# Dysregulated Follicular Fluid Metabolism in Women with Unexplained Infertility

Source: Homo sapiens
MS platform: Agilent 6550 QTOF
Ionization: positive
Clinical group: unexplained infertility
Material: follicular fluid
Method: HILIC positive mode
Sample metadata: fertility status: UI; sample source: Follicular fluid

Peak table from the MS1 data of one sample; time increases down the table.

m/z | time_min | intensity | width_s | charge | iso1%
179.0884 | 7.09 | 3.1e3 | 18 | - | -
419.2269 | 7.09 | 3.1e3 | 34 | - | -
593.3683 | 7.09 | 3.0e3 | 23 | - | -
666.4123 | 7.09 | 3.0e3 | 30 | - | -
725.4593 | 7.09 | 2.9e3 | 21 | - | -
638.3928 | 7.09 | 2.5e3 | 26 | - | -
583.3875 | 7.09 | 2.5e3 | 25 | - | -
709.4291 | 7.09 | 2.2e3 | 20 | - | -
668.4065 | 7.16 | 9.5e3 | 30 | 1 | 38
129.1010 | 7.16 | 8.8e3 | 34 | - | -
609.3690 | 7.16 | 8.4e3 | 23 | 1 | 35
538.3306 | 7.16 | 7.3e3 | 48 | - | -
637.3662 | 7.16 | 6.9e3 | 49 | - | -
696.4063 | 7.16 | 6.5e3 | 23 | 1 | 40
739.4438 | 7.16 | 6.3e3 | 30 | 1 | 43
653.3675 | 7.16 | 6.2e3 | 18 | - | -
680.4062 | 7.16 | 6.1e3 | 41 | 1 | 47
611.3831 | 7.16 | 5.7e3 | 49 | 1 | 40
114.1009 | 7.16 | 5.6e3 | 30 | - | -
426.2693 | 7.16 | 5.5e3 | 56 | - | -
246.1802 | 7.16 | 5.2e3 | 22 | - | -
174.1221 | 7.16 | 5.2e3 | 26 | - | -
100.0749 | 7.16 | 5.0e3 | 52 | - | -
640.4040 | 7.16 | 4.8e3 | 25 | - | -
402.1633 | 7.16 | 4.7e3 | 49 | - | -
569.3599 | 7.16 | 4.7e3 | 21 | - | -
753.4589 | 7.16 | 4.5e3 | 30 | - | -
767.4417 | 7.16 | 4.5e3 | 27 | - | -
467.2905 | 7.16 | 4.4e3 | 23 | - | -
711.4444 | 7.16 | 4.4e3 | 18 | - | -
540.3450 | 7.16 | 4.3e3 | 37 | - | -
367.1465 | 7.16 | 4.0e3 | 14 | - | -
751.4441 | 7.16 | 3.9e3 | 30 | - | -
810.4815 | 7.16 | 3.9e3 | 18 | - | -
723.4445 | 7.16 | 3.6e3 | 34 | - | -
317.1115 | 7.16 | 3.3e3 | 22 | - | -
539.3261 | 7.16 | 3.3e3 | 22 | - | -
480.2879 | 7.16 | 3.1e3 | 34 | - | -
824.4962 | 7.16 | 3.0e3 | 21 | - | -
382.8622 | 7.16 | 3.0e3 | 34 | - | -
300.1771 | 7.16 | 2.9e3 | 40 | - | -
498.3356 | 7.16 | 2.9e3 | 25 | - | -
288.8577 | 7.16 | 2.8e3 | 44 | - | -
794.4846 | 7.16 | 2.7e3 | 25 | - | -
368.2279 | 7.16 | 2.7e3 | 34 | - | -
172.1060 | 7.16 | 2.7e3 | 31 | - | -
808.4961 | 7.16 | 2.6e3 | 21 | - | -
654.4216 | 7.16 | 2.5e3 | 30 | - | -
796.4975 | 7.16 | 2.5e3 | 25 | - | -
410.2733 | 7.16 | 2.1e3 | 21 | - | -
365.2063 | 7.22 | 7.2e3 | 26 | - | -
276.0865 | 7.22 | 5.1e3 | 41 | - | -
366.2042 | 7.22 | 4.9e3 | 37 | - | -
347.1215 | 7.22 | 4.1e3 | 58 | - | -
152.0688 | 7.22 | 3.5e3 | 34 | - | -
260.1948 | 7.22 | 3.5e3 | 18 | - | -
238.1081 | 7.22 | 3.4e3 | 29 | - | -
262.9043 | 7.22 | 2.9e3 | 34 | - | -
473.2001 | 7.22 | 2.6e3 | 15 | - | -
324.1557 | 7.22 | 2.1e3 | 18 | - | -
100.1108 | 7.22 | 2.0e3 | 30 | - | -
295.1658 | 7.22 | 1.9e3 | 18 | - | -
191.0740 | 7.28 | 9.4e3 | 18 | - | -
118.0613 | 7.28 | 9.1e3 | 14 | - | -
468.2462 | 7.28 | 7.1e3 | 29 | - | -
240.1232 | 7.28 | 7.0e3 | 21 | - | -
381.2136 | 7.28 | 4.8e3 | 58 | - | -
380.1893 | 7.28 | 4.3e3 | 18 | - | -
437.2413 | 7.28 | 3.9e3 | 103 | - | -
539.2825 | 7.28 | 3.6e3 | 29 | - | -
247.1083 | 7.28 | 2.8e3 | 18 | - | -
565.3018 | 7.28 | 2.8e3 | 53 | - | -
242.1259 | 7.28 | 1.8e3 | 14 | - | -
153.0643 | 7.33 | 5.1e3 | 15 | - | -
115.0852 | 7.33 | 3.2e3 | 18 | - | -
295.1296 | 7.33 | 2.4e3 | 26 | - | -
102.0536 | 7.40 | 9.1e3 | 15 | - | -
861.4013 | 7.57 | 5.1e3 | 13 | - | -
152.0360 | 7.62 | 9.3e3 | 16 | - | -
243.1045 | 7.62 | 8.5e3 | 16 | - | -
192.0544 | 7.62 | 6.6e3 | 16 | - | -
265.1001 | 7.62 | 6.1e3 | 13 | - | -
166.0516 | 7.62 | 3.7e3 | 13 | - | -
164.0355 | 7.62 | 2.6e3 | 13 | - | -
762.2613 | 7.69 | 4.6e3 | 13 | - | -
748.2707 | 7.69 | 3.8e3 | 13 | 2 | 76
407.2333 | 7.74 | 8.8e3 | 12 | 1 | 27
299.0407 | 7.74 | 6.4e3 | 19 | - | -
273.1418 | 7.74 | 6.2e3 | 19 | - | -
291.1514 | 7.74 | 6.0e3 | 16 | - | -
331.1432 | 7.74 | 6.0e3 | 15 | - | -
663.1017 | 7.74 | 4.9e3 | 19 | - | -
416.2003 | 7.74 | 3.7e3 | 16 | - | -
312.1925 | 7.74 | 3.7e3 | 26 | - | -
133.0955 | 7.74 | 3.4e3 | 47 | - | -
225.1222 | 7.74 | 3.3e3 | 13 | - | -
576.2687 | 7.74 | 3.2e3 | 19 | - | -
143.1161 | 7.74 | 2.9e3 | 88 | - | -
575.2680 | 7.74 | 2.3e3 | 16 | - | -
409.2075 | 7.79 | 8.9e3 | 61 | 1 | 27
425.2050 | 7.79 | 7.3e3 | 37 | 1 | 28
468.2437 | 7.79 | 6.5e3 | 29 | - | -
349.0816 | 7.79 | 6.5e3 | 30 | - | -
494.2606 | 7.79 | 6.4e3 | 33 | - | -
403.0240 | 7.79 | 6.0e3 | 25 | - | -
332.1481 | 7.79 | 5.8e3 | 33 | - | -
115.0853 | 7.79 | 5.7e3 | 19 | - | -
439.2184 | 7.79 | 5.0e3 | 40 | - | -
366.1090 | 7.79 | 4.9e3 | 20 | - | -
340.1890 | 7.79 | 4.8e3 | 33 | - | -
611.2822 | 7.79 | 4.1e3 | 19 | - | -
360.1565 | 7.79 | 3.4e3 | 26 | - | -
388.0900 | 7.79 | 3.3e3 | 23 | - | -
144.1096 | 7.79 | 3.2e3 | 33 | - | -
522.9819 | 7.79 | 3.0e3 | 16 | - | -
431.1899 | 7.79 | 2.9e3 | 13 | - | -
455.2649 | 7.79 | 2.7e3 | 15 | - | -
101.1057 | 7.79 | 2.6e3 | 23 | - | -
378.2086 | 7.79 | 2.6e3 | 26 | - | -
285.1317 | 7.79 | 2.5e3 | 20 | - | -
377.2186 | 7.79 | 2.5e3 | 25 | - | -
384.2295 | 7.79 | 2.3e3 | 16 | - | -
327.2013 | 7.79 | 2.2e3 | 12 | - | -
551.2813 | 7.79 | 2.2e3 | 25 | - | -
417.1753 | 7.79 | 2.1e3 | 23 | - | -
177.1197 | 7.79 | 2.1e3 | 20 | - | -
131.0882 | 7.79 | 2.0e3 | 37 | - | -
169.1421 | 7.79 | 1.8e3 | 13 | - | -
284.1330 | 7.84 | 7.2e3 | 19 | - | -
102.0535 | 7.84 | 6.9e3 | 20 | - | -
253.1130 | 7.84 | 6.4e3 | 16 | - | -
487.1718 | 7.84 | 5.1e3 | 28 | - | -
246.1314 | 7.84 | 4.1e3 | 36 | - | -
168.0637 | 7.84 | 3.5e3 | 16 | - | -
347.1231 | 7.84 | 3.1e3 | 33 | - | -
435.2251 | 7.84 | 3.0e3 | 64 | - | -
693.2124 | 7.84 | 2.8e3 | 13 | - | -
125.0881 | 7.84 | 2.7e3 | 37 | - | -
200.0386 | 7.84 | 2.4e3 | 23 | - | -
324.1579 | 7.84 | 2.2e3 | 44 | - | -
464.1878 | 7.84 | 2.2e3 | 19 | - | -
510.2568 | 7.84 | 2.0e3 | 23 | - | -
454.1182 | 7.90 | 6.0e3 | 27 | - | -
112.0845 | 7.90 | 4.4e3 | 30 | - | -
276.1414 | 7.90 | 4.4e3 | 44 | - | -
278.1204 | 7.90 | 3.4e3 | 51 | - | -
369.1821 | 7.90 | 3.3e3 | 30 | - | -
469.1302 | 7.90 | 2.9e3 | 16 | - | -
100.0758 | 7.90 | 2.9e3 | 143 | - | -
565.5608 | 7.90 | 2.8e3 | 49 | - | -
267.1265 | 7.90 | 2.7e3 | 23 | - | -
339.0323 | 7.90 | 2.5e3 | 30 | - | -
210.1325 | 7.90 | 2.5e3 | 65 | - | -
432.1491 | 7.90 | 2.4e3 | 24 | - | -
219.0873 | 7.90 | 2.2e3 | 20 | - | -
299.1474 | 7.90 | 2.1e3 | 61 | - | -
205.0716 | 7.90 | 2.1e3 | 13 | - | -
367.1661 | 7.95 | 8.8e3 | 16 | - | -
134.0684 | 7.95 | 6.7e3 | 37 | - | -
245.0541 | 7.95 | 5.5e3 | 20 | - | -
120.0795 | 7.95 | 5.0e3 | 125 | - | -
423.1064 | 7.95 | 4.5e3 | 95 | - | -
114.0642 | 7.95 | 3.2e3 | 30 | - | -
166.0854 | 7.95 | 3.1e3 | 106 | - | -
114.0534 | 7.95 | 2.9e3 | 33 | - | -
179.0807 | 7.95 | 2.6e3 | 24 | - | -
381.0789 | 7.95 | 1.8e3 | 28 | - | -
495.2621 | 7.95 | 1.5e3 | 20 | - | -
307.1273 | 7.95 | 1.4e3 | 24 | - | -
192.0643 | 8.00 | 9.5e3 | 16 | 1 | 15
413.0993 | 8.00 | 8.5e3 | 13 | - | -
125.0697 | 8.00 | 6.8e3 | 36 | - | -
194.0804 | 8.00 | 5.7e3 | 16 | - | -
228.0861 | 8.00 | 5.5e3 | 16 | - | -
245.1107 | 8.00 | 5.5e3 | 13 | - | -
148.0775 | 8.00 | 5.1e3 | 23 | - | -
209.0899 | 8.00 | 5.0e3 | 20 | - | -
123.0535 | 8.00 | 4.9e3 | 31 | - | -
180.0664 | 8.00 | 4.4e3 | 10 | - | -
162.0539 | 8.00 | 4.4e3 | 16 | - | -
106.0637 | 8.00 | 4.1e3 | 16 | - | -
529.1825 | 8.00 | 3.9e3 | 16 | - | -
164.0693 | 8.00 | 3.7e3 | 16 | - | -
146.0588 | 8.00 | 3.5e3 | 16 | - | -
101.0698 | 8.00 | 3.4e3 | 48 | - | -
162.0735 | 8.00 | 2.9e3 | 20 | - | -
193.0948 | 8.00 | 2.7e3 | 16 | - | -
174.0849 | 8.00 | 2.7e3 | 30 | - | -
136.0739 | 8.00 | 2.7e3 | 24 | - | -
376.1711 | 8.00 | 2.7e3 | 13 | - | -
412.1034 | 8.00 | 2.5e3 | 13 | - | -
211.1052 | 8.00 | 2.2e3 | 33 | - | -
182.0812 | 8.00 | 2.0e3 | 107 | - | -
127.0711 | 8.00 | 1.9e3 | 48 | - | -
304.0795 | 8.00 | 1.8e3 | 48 | - | -
247.1640 | 8.00 | 1.7e3 | 164 | - | -
231.0821 | 8.00 | 1.6e3 | 53 | - | -
493.3457 | 8.00 | 1.4e3 | 53 | - | -
422.1091 | 8.00 | 1.3e3 | 56 | - | -
196.0594 | 8.00 | 1.2e3 | 44 | - | -
349.2110 | 8.00 | 1.1e3 | 29 | - | -
276.0930 | 8.06 | 8.0e3 | 35 | - | -
238.1147 | 8.06 | 5.2e3 | 25 | - | -
537.5301 | 8.06 | 3.9e3 | 123 | 1 | 45
221.0865 | 8.06 | 2.9e3 | 14 | - | -
441.2928 | 8.06 | 2.5e3 | 31 | - | -
152.0708 | 8.06 | 2.3e3 | 59 | - | -
260.0716 | 8.06 | 2.1e3 | 14 | - | -
160.1069 | 8.06 | 1.2e3 | 73 | - | -
169.0588 | 8.11 | 6.4e3 | 133 | - | -
144.0639 | 8.11 | 3.8e3 | 20 | - | -
527.1538 | 8.11 | 3.8e3 | 14 | - | -
346.2191 | 8.11 | 3.7e3 | 18 | - | -
186.0736 | 8.11 | 2.4e3 | 18 | - | -
243.2851 | 8.17 | 1.6e3 | 80 | - | -
275.1582 | 8.23 | 5.3e3 | 19 | - | -
281.0290 | 8.23 | 3.1e3 | 53 | - | -
391.2800 | 8.23 | 2.2e3 | 158 | - | -
401.1861 | 8.23 | 2.0e3 | 23 | - | -
305.0666 | 8.23 | 1.3e3 | 84 | - | -
259.0910 | 8.29 | 8.6e3 | 20 | - | -
277.1010 | 8.29 | 5.7e3 | 16 | - | -
663.4479 | 8.29 | 5.5e3 | 107 | 1 | 46
268.1014 | 8.29 | 4.0e3 | 23 | - | -
211.0691 | 8.29 | 3.7e3 | 16 | - | -
232.0787 | 8.29 | 3.7e3 | 20 | - | -
197.0954 | 8.29 | 1.2e3 | 29 | - | -
516.4199 | 8.29 | 1.1e3 | 111 | - | -
141.1002 | 8.29 | 7.9e2 | 51 | - | -
218.1111 | 8.36 | 9.5e3 | 13 | - | -
233.0823 | 8.36 | 1.9e3 | 213 | - | -
258.8513 | 8.36 | 1.3e3 | 54 | - | -
277.1367 | 8.43 | 6.1e3 | 24 | - | -
114.1008 | 8.43 | 4.4e3 | 60 | - | -
259.1261 | 8.43 | 3.3e3 | 24 | - | -
257.1581 | 8.43 | 2.7e3 | 20 | - | -
186.9096 | 8.43 | 1.8e3 | 133 | - | -
304.2962 | 8.43 | 1.4e3 | 64 | - | -
230.1376 | 8.43 | 1.1e3 | 43 | - | -
256.2608 | 8.43 | 1.0e3 | 47 | - | -
103.0530 | 8.43 | 1.0e3 | 33 | - | -
340.7979 | 8.43 | 9.9e2 | 78 | - | -
114.0901 | 8.50 | 6.4e3 | 24 | - | -
361.0915 | 8.50 | 5.8e3 | 206 | - | -
344.2043 | 8.50 | 3.2e3 | 24 | - | -
168.1110 | 8.50 | 3.0e3 | 28 | - | -
219.0830 | 8.50 | 2.2e3 | 67 | - | -
234.0756 | 8.50 | 1.7e3 | 37 | - | -
228.0951 | 8.50 | 1.7e3 | 21 | - | -
234.1291 | 8.50 | 1.2e3 | 31 | - | -
347.1391 | 8.50 | 1.0e3 | 21 | - | -
176.0370 | 8.50 | 9.7e2 | 43 | - | -
338.8026 | 8.50 | 8.9e2 | 40 | - | -
338.3382 | 8.55 | 3.9e3 | 194 | - | -
127.0482 | 8.55 | 3.5e3 | 20 | - | -
252.1316 | 8.55 | 2.5e3 | 35 | - | -
314.1314 | 8.55 | 1.2e3 | 35 | - | -
347.0935 | 8.55 | 1.0e3 | 27 | - | -
280.8367 | 8.55 | 9.7e2 | 47 | - | -
424.1096 | 8.55 | 9.4e2 | 56 | - | -
242.0982 | 8.64 | 6.9e3 | 48 | - | -
188.0691 | 8.64 | 3.3e3 | 143 | - | -
353.1648 | 8.64 | 1.9e3 | 16 | - | -
327.2496 | 8.64 | 1.9e3 | 154 | - | -
353.1266 | 8.64 | 1.5e3 | 36 | - | -
353.2628 | 8.64 | 1.4e3 | 106 | - | -
422.7827 | 8.64 | 1.2e3 | 68 | - | -
127.0219 | 8.64 | 1.1e3 | 42 | - | -
402.7939 | 8.64 | 1.0e3 | 40 | - | -
381.2937 | 8.64 | 1.0e3 | 48 | - | -
480.7432 | 8.64 | 8.6e2 | 27 | - | -
203.0506 | 8.69 | 8.6e3 | 48 | - | -
342.8421 | 8.69 | 2.4e3 | 143 | - | -
367.1443 | 8.69 | 1.9e3 | 67 | - | -
320.8570 | 8.69 | 1.8e3 | 181 | - | -
222.8860 | 8.69 | 1.7e3 | 135 | - | -
261.1261 | 8.69 | 1.2e3 | 128 | - | -
143.0510 | 8.69 | 9.6e2 | 24 | - | -
181.0843 | 8.77 | 3.4e3 | 68 | - | -
426.8224 | 8.77 | 2.2e3 | 151 | - | -
306.8674 | 8.77 | 1.9e3 | 167 | - | -
364.8256 | 8.77 | 1.6e3 | 126 | - | -
365.1038 | 8.77 | 1.5e3 | 172 | - | -
184.0955 | 8.77 | 1.4e3 | 28 | - | -
484.7804 | 8.77 | 1.4e3 | 136 | - | -
266.8755 | 8.77 | 1.3e3 | 145 | - | -
400.7977 | 8.77 | 1.2e3 | 113 | - | -
258.1088 | 8.77 | 1.2e3 | 19 | - | -
125.0909 | 8.77 | 9.6e2 | 49 | - | -
288.8575 | 8.83 | 2.4e3 | 149 | - | -
180.9019 | 8.83 | 2.3e3 | 178 | - | -
546.7779 | 8.83 | 1.8e3 | 160 | - | -
666.7343 | 8.83 | 1.2e3 | 27 | - | -
339.3417 | 8.83 | 1.1e3 | 103 | - | -
660.7236 | 8.83 | 1.0e3 | 31 | - | -
786.6937 | 8.83 | 9.8e2 | 36 | - | -
457.1989 | 8.90 | 4.9e3 | 20 | - | -
202.1047 | 8.90 | 3.5e3 | 44 | - | -
267.1071 | 8.90 | 3.5e3 | 15 | - | -
144.1009 | 8.90 | 2.0e3 | 121 | - | -
190.0951 | 8.95 | 9.4e3 | 24 | - | -
278.1204 | 8.95 | 4.2e3 | 24 | - | -
184.0700 | 8.95 | 2.0e3 | 17 | - | -
259.1088 | 8.95 | 1.7e3 | 125 | - | -
107.0589 | 8.95 | 1.0e3 | 39 | - | -
101.0043 | 8.95 | 7.9e2 | 35 | - | -
101.0155 | 9.02 | 4.1e3 | 15 | - | -
340.1081 | 9.02 | 4.0e3 | 19 | - | -
152.0785 | 9.02 | 3.6e3 | 28 | - | -
422.1044 | 9.02 | 2.3e3 | 23 | - | -
362.0931 | 9.02 | 1.9e3 | 128 | - | -
296.1303 | 9.02 | 1.8e3 | 105 | - | -
538.1825 | 9.02 | 1.7e3 | 15 | - | -
284.9924 | 9.11 | 8.4e3 | 20 | - | -
306.9739 | 9.11 | 7.6e3 | 16 | - | -
426.9315 | 9.11 | 4.7e3 | 16 | - | -
471.2144 | 9.11 | 4.0e3 | 23 | - | -
151.9811 | 9.11 | 3.6e3 | 16 | - | -
404.9472 | 9.11 | 2.9e3 | 16 | - | -
546.8878 | 9.11 | 2.3e3 | 16 | - | -
524.9041 | 9.11 | 2.0e3 | 16 | - | -
666.8448 | 9.11 | 1.6e3 | 16 | - | -
265.0024 | 9.11 | 1.4e3 | 56 | - | -
457.1144 | 9.11 | 9.7e2 | 43 | - | -
137.0684 | 9.11 | 9.4e2 | 38 | - | -
199.1537 | 9.11 | 8.2e2 | 20 | - | -
360.0949 | 9.16 | 1.6e3 | 184 | - | -
283.1662 | 9.16 | 1.4e3 | 19 | - | -
482.4007 | 9.16 | 1.1e3 | 179 | - | -
314.0365 | 9.16 | 9.8e2 | 51 | - | -
614.4779 | 9.16 | 9.0e2 | 43 | - | -
640.3634 | 9.23 | 2.1e3 | 16 | - | -
202.2252 | 9.23 | 1.4e3 | 145 | - | -
325.1745 | 9.23 | 9.4e2 | 21 | - | -
144.0638 | 9.28 | 3.5e3 | 38 | - | -
168.0744 | 9.28 | 3.4e3 | 38 | - | -
170.0589 | 9.28 | 3.0e3 | 60 | - | -
438.1288 | 9.28 | 1.9e3 | 43 | - | -
344.8379 | 9.28 | 9.2e2 | 69 | - | -
728.5813 | 9.28 | 8.8e2 | 31 | - | -
218.0500 | 9.28 | 8.7e2 | 40 | - | -
219.1007 | 9.37 | 2.2e3 | 40 | - | -
460.1102 | 9.37 | 2.0e3 | 40 | - | -
246.1313 | 9.42 | 3.1e3 | 56 | - | -
187.1053 | 9.42 | 2.4e3 | 27 | - | -
403.1976 | 9.42 | 1.8e3 | 55 | - | -
162.0598 | 9.42 | 1.4e3 | 50 | - | -
568.7580 | 9.42 | 9.5e2 | 36 | - | -
446.2365 | 9.42 | 9.4e2 | 17 | - | -
142.0890 | 9.42 | 8.8e2 | 32 | - | -
347.1378 | 9.42 | 8.7e2 | 52 | - | -
409.2428 | 9.42 | 8.1e2 | 59 | - | -
363.0930 | 9.42 | 7.7e2 | 59 | - | -
188.0905 | 9.47 | 5.4e3 | 51 | 1 | 21
158.0788 | 9.47 | 2.2e3 | 27 | - | -
666.7350 | 9.47 | 1.4e3 | 86 | - | -
136.0731 | 9.47 | 1.4e3 | 143 | - | -
169.0948 | 9.47 | 1.2e3 | 48 | - | -
570.4524 | 9.47 | 1.1e3 | 158 | - | -
584.7340 | 9.47 | 9.5e2 | 53 | - | -
356.1678 | 9.47 | 9.3e2 | 69 | - | -
120.0475 | 9.47 | 9.0e2 | 62 | - | -
447.3424 | 9.47 | 8.5e2 | 75 | - | -
349.2119 | 9.47 | 8.4e2 | 66 | - | -
478.2649 | 9.47 | 7.2e2 | 31 | - | -
622.7758 | 9.56 | 3.7e3 | 170 | - | -
201.0993 | 9.56 | 3.6e3 | 281 | - | -
330.1890 | 9.56 | 1.6e3 | 24 | - | -
442.7937 | 9.56 | 1.4e3 | 150 | - | -
358.8111 | 9.56 | 1.4e3 | 160 | - | -
416.7664 | 9.56 | 1.0e3 | 117 | - | -
247.1365 | 9.56 | 9.3e2 | 27 | - | -
419.3116 | 9.62 | 3.7e3 | 203 | - | -
333.1792 | 9.62 | 1.4e3 | 90 | - | -
307.1285 | 9.62 | 9.8e2 | 92 | - | -
282.1509 | 9.62 | 8.9e2 | 81 | - | -
253.0272 | 9.62 | 8.4e2 | 44 | - | -
284.2919 | 9.62 | 8.1e2 | 39 | - | -
404.8426 | 9.68 | 6.0e3 | 164 | - | -
524.7973 | 9.68 | 3.6e3 | 173 | - | -
462.7999 | 9.68 | 1.2e3 | 145 | - | -
127.0216 | 9.68 | 1.1e3 | 23 | - | -
495.2626 | 9.68 | 9.9e2 | 77 | - | -
764.7126 | 9.74 | 1.6e3 | 145 | - | -
263.0754 | 9.74 | 1.6e3 | 100 | - | -
334.1407 | 9.74 | 1.1e3 | 54 | - | -
317.1127 | 9.74 | 1.0e3 | 113 | - | -
904.6824 | 9.74 | 8.4e2 | 117 | - | -
284.8858 | 9.82 | 4.6e3 | 171 | - | -
644.7549 | 9.82 | 2.1e3 | 157 | - | -
816.6334 | 9.82 | 1.0e3 | 173 | - | -
411.1073 | 9.82 | 1.0e3 | 69 | - | -
772.6074 | 9.82 | 1.0e3 | 148 | - | -
386.8294 | 9.82 | 9.9e2 | 101 | - | -
276.8246 | 9.82 | 9.4e2 | 93 | - | -
194.0509 | 9.82 | 8.5e2 | 38 | - | -
620.2946 | 9.89 | 5.8e3 | 18 | - | -
582.1675 | 9.89 | 5.8e3 | 23 | - | -
488.3896 | 9.89 | 2.0e3 | 148 | - | -
189.0608 | 9.89 | 1.3e3 | 53 | - | -
